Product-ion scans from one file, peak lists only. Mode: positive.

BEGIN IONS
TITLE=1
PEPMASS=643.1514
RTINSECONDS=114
279.094 100
130.968 92
96.962 78
158.962 60
113.964 48
112.957 48
224.129 30
117.936 29
89.941 27
118.087 26
141.960 24
100.076 23
128.952 22
280.098 21
END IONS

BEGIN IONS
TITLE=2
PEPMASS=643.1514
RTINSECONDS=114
60.056 100
133.027 62
350.135 53
643.149 50
572.146 40
185.980 36
244.119 36
121.054 33
601.164 30
306.102 27
353.146 27
135.046 27
275.100 26
202.082 24
END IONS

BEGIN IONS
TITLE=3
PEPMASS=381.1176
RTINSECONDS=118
279.094 100
130.968 74
96.962 62
158.962 46
113.964 40
112.956 37
224.128 33
118.087 29
198.076 26
318.155 26
370.035 26
163.040 25
117.935 24
381.117 24
END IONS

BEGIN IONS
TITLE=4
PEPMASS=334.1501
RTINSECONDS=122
334.150 100
END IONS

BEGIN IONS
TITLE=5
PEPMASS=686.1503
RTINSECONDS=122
370.034 100
371.041 58
137.061 39
304.004 35
190.980 33
216.981 32
207.982 30
176.964 26
249.992 23
268.004 23
272.985 23
313.016 18
314.021 18
208.990 18
END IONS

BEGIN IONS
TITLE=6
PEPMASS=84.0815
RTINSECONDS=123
84.079 100
END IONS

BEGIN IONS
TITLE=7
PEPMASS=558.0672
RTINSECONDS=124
325.093 100
163.040 66
130.967 49
96.962 41
279.094 40
158.962 29
113.964 24
112.957 23
307.082 22
224.129 20
558.067 20
326.096 18
307.169 18
118.087 16
END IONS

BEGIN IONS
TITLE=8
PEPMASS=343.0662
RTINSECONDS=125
343.066 100
END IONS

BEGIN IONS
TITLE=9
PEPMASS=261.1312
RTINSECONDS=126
261.132 100
131.087 4
177.089 4
177.103 4
205.088 3
187.075 3
161.064 3
172.856 3
118.079 3
145.071 2
117.070 2
119.089 2
77.039 2
87.003 2
END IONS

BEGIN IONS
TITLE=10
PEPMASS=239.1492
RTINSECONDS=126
239.149 100
END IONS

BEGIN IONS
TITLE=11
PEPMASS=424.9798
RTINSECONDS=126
424.980 100
END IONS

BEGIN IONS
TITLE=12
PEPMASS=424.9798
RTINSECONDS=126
70.064 100
217.967 68
159.986 52
129.103 49
120.084 48
193.060 44
381.145 36
141.105 29
136.074 27
175.112 26
216.952 25
231.134 25
86.095 24
151.134 24
END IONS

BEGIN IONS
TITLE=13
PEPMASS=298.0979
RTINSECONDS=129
298.098 100
END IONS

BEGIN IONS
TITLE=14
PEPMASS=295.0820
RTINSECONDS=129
136.063 100
119.036 8
163.039 6
75.027 3
61.012 3
END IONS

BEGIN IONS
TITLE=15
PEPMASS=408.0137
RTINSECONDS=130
188.072 100
205.098 18
146.061 16
189.074 15
163.040 13
188.137 7
179.034 6
130.967 5
144.081 5
279.094 5
96.962 4
408.014 3
158.962 3
224.129 3
END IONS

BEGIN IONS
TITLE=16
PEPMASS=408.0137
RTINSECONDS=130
180.096 100
191.976 64
279.059 61
325.979 57
216.950 52
329.228 47
243.941 46
67.058 42
199.026 42
123.014 40
135.046 38
240.057 36
200.962 36
275.967 36
END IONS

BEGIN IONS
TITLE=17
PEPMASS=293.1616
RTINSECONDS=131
293.162 100
END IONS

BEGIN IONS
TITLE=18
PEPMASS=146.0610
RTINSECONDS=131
146.061 100
END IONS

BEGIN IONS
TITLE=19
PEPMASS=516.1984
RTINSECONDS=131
188.072 100
205.098 16
146.061 15
189.074 13
132.045 10
516.198 8
130.967 6
279.094 5
188.137 5
96.962 5
158.962 4
144.081 4
334.129 4
112.957 3
END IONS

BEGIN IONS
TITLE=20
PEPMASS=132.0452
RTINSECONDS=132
132.045 100
END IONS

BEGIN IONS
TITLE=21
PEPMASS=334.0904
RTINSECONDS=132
188.072 100
132.045 60
205.098 23
146.061 16
130.967 16
189.075 14
279.095 13
334.090 13
96.962 13
158.962 9
113.964 8
112.957 7
224.129 6
133.049 6
END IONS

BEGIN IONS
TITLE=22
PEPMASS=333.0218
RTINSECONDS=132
137.062 100
117.036 89
120.079 72
89.040 69
289.981 68
216.957 62
136.065 60
133.026 59
203.070 59
163.034 59
96.944 58
233.963 57
271.104 55
135.044 52
END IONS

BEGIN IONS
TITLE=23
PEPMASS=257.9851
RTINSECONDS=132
128.065 100
150.038 95
216.965 95
200.134 73
102.065 73
109.025 71
83.052 66
110.990 65
107.031 64
145.073 61
95.967 60
139.982 55
204.069 54
212.167 51
END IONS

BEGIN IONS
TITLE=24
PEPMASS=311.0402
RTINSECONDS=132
311.040 100
275.972 18
END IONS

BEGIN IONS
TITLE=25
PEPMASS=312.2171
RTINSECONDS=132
312.217 100
END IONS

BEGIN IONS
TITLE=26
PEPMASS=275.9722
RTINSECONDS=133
275.972 100
END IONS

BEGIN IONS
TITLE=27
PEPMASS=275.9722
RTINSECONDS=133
201.047 100
77.039 23
216.959 15
173.051 15
171.036 8
217.967 7
95.005 6
183.036 6
128.062 5
129.071 4
133.022 4
154.081 4
153.069 2
171.961 2
END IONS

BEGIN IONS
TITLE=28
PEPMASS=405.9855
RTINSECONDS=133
275.972 100
405.986 33
END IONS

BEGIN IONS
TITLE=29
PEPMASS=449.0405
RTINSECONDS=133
163.040 100
145.029 12
164.043 11
135.045 8
353.087 6
163.101 6
325.092 5
355.101 5
279.094 4
188.071 4
130.967 4
224.128 3
117.034 3
96.961 3
END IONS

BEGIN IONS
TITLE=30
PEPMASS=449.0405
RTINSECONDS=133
216.959 100
217.966 79
187.955 61
163.040 54
275.972 44
215.952 34
188.962 31
233.961 30
199.957 20
145.030 15
135.045 14
190.979 13
235.975 13
234.967 13
END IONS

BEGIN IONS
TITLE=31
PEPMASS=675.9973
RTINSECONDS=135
163.040 100
311.041 35
325.092 29
294.061 25
179.035 16
312.046 14
164.043 11
145.029 11
295.062 10
279.094 10
473.072 7
181.050 7
135.045 7
162.032 6
END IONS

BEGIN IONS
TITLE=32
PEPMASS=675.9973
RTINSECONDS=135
163.040 100
216.959 60
217.968 24
135.044 17
203.034 15
188.958 13
276.984 12
187.958 10
105.033 9
349.979 9
365.965 9
233.959 8
377.980 8
145.030 7
END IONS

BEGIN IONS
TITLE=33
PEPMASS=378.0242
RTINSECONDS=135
163.040 100
181.050 15
164.043 12
145.029 11
135.045 7
163.101 7
365.085 6
325.092 5
180.042 4
130.967 4
224.128 4
279.094 3
96.962 3
117.034 3
END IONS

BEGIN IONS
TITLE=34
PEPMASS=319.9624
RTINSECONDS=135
163.040 100
294.062 75
311.041 41
179.035 19
295.064 15
279.094 13
181.050 12
312.046 11
164.043 11
145.029 10
224.129 10
127.039 10
130.967 9
180.041 9
END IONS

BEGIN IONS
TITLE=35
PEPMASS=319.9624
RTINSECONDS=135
183.050 100
121.019 81
117.036 64
187.961 61
165.072 59
192.059 59
92.047 57
154.145 53
163.040 53
203.049 50
234.969 49
138.089 49
146.028 46
122.981 44
END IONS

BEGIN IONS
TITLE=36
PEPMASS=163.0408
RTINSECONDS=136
163.041 100
135.045 10
117.034 4
END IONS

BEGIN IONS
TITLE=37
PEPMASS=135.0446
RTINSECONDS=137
135.045 100
117.034 36
END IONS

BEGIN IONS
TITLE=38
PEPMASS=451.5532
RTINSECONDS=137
451.553 100
451.888 79
END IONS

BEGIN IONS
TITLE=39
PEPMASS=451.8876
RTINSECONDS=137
163.040 100
181.050 15
145.029 12
164.043 12
135.045 7
163.101 6
206.045 6
365.085 5
279.094 4
396.014 3
117.034 3
180.043 3
163.184 2
224.129 2
END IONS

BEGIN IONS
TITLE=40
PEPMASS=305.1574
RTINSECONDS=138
128.872 100
305.155 98
129.877 68
172.860 56
195.804 47
173.872 43
144.871 36
164.948 34
108.994 23
103.057 22
155.086 21
185.993 20
END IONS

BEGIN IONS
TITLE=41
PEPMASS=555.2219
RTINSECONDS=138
325.093 100
465.104 80
163.040 79
307.082 35
303.050 22
466.107 19
326.095 18
164.043 8
555.222 7
308.085 6
279.094 5
325.179 5
467.109 4
145.029 4
END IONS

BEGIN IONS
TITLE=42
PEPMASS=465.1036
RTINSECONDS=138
465.104 100
303.050 27
END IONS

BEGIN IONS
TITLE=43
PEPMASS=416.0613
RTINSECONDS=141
375.093 100
127.040 49
416.061 46
163.040 43
130.967 42
96.962 33
325.092 31
279.094 29
158.962 25
113.964 24
308.113 22
224.129 21
341.087 20
112.956 20
END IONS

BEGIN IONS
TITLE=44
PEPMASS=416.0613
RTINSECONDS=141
124.040 100
133.029 42
105.033 26
163.039 25
265.035 15
106.029 15
77.039 14
135.045 12
117.034 9
145.030 9
166.050 7
295.044 6
125.043 5
78.034 5
END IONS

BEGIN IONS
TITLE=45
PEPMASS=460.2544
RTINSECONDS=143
460.255 100
433.135 71
163.040 64
127.040 56
399.176 28
294.061 16
130.967 16
434.137 16
96.961 12
279.094 11
296.077 11
224.128 11
396.015 9
158.962 9
END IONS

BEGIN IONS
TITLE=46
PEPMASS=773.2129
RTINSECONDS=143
773.213 100
END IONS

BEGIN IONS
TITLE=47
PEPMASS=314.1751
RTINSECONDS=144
314.175 100
END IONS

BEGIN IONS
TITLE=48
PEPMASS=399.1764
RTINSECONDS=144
399.176 100
END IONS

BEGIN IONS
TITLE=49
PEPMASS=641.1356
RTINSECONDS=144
641.136 100
301.035 17
END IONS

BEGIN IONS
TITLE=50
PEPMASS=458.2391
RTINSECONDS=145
458.239 100
END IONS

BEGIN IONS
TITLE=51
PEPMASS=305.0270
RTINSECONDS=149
179.034 100
135.049 100
305.031 88
145.029 62
84.047 55
129.069 52
67.055 48
201.014 46
91.051 45
204.953 38
226.077 38
252.163 38
262.076 38
173.017 34
END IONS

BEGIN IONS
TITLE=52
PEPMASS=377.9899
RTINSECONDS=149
176.965 100
177.972 34
137.059 25
187.959 20
178.063 17
151.039 16
232.954 13
138.067 11
123.043 11
175.069 11
206.975 11
194.973 10
132.054 10
161.058 10
END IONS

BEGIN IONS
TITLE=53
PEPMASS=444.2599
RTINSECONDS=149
444.260 100
163.040 4
130.087 4
130.967 3
96.962 2
158.962 2
179.034 1
113.964 1
279.093 1
112.957 1
224.129 1
118.087 1
274.988 1
396.014 1
END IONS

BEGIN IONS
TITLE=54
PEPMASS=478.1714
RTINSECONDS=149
478.171 100
END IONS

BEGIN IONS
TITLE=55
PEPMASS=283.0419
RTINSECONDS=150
163.040 100
145.029 11
164.043 11
135.045 7
181.050 7
163.101 6
279.094 5
281.030 4
224.128 3
117.034 3
118.088 3
257.986 2
237.040 2
END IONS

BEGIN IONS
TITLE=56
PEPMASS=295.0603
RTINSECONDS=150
295.060 100
END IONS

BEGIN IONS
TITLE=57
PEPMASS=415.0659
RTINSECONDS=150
216.960 100
221.060 85
217.966 62
188.965 50
249.056 47
137.061 47
295.060 42
199.958 35
160.969 30
171.960 24
138.069 19
165.071 19
189.971 18
200.962 18
END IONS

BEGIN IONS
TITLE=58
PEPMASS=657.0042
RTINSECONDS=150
216.959 100
163.039 61
377.982 47
349.988 45
321.993 33
217.965 29
378.989 26
145.031 18
188.964 16
215.951 13
135.045 13
187.955 10
350.991 10
117.034 9
END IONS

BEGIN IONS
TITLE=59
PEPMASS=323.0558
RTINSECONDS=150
323.056 100
END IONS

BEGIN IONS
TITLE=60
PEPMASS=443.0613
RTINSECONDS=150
443.061 100
323.056 88
324.059 20
END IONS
